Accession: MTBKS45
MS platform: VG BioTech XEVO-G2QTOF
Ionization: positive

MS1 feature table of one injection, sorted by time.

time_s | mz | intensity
667 | 615.502 | 3.6e2
667 | 174.130 | 4.1e2
667 | 619.438 | 3.8e2
667 | 659.530 | 3.5e2
667 | 466.404 | 3.1e2
667 | 142.098 | 4.7e2
667 | 182.190 | 3.9e2
667 | 459.312 | 4.3e2
667 | 207.162 | 3.7e2
667 | 271.186 | 3.7e2
667 | 548.362 | 3.1e2
667 | 693.177 | 2.9e2
667 | 391.280 | 4.5e2
667 | 795.267 | 3.1e2
668 | 703.545 | 3.3e2
668 | 229.142 | 3.4e2
668 | 439.382 | 5.5e2
668 | 338.337 | 3.0e2
668 | 422.351 | 3.0e2
668 | 531.390 | 4.4e2
668 | 331.210 | 2.7e2
668 | 273.167 | 4.2e2
668 | 422.372 | 2.7e2
668 | 391.283 | 5.6e2
668 | 400.312 | 3.2e2
669 | 679.430 | 4.4e2
669 | 767.496 | 2.8e2
669 | 251.186 | 2.7e2
669 | 547.370 | 5.5e2
669 | 531.381 | 4.2e2
669 | 444.327 | 2.8e2
669 | 271.186 | 5.2e2
669 | 187.131 | 2.6e2
669 | 355.283 | 4.8e2
669 | 444.339 | 4.1e2
669 | 378.326 | 3.7e2
669 | 452.389 | 2.9e2
669 | 215.123 | 3.2e2
669 | 371.256 | 3.6e2
669 | 703.536 | 3.3e2
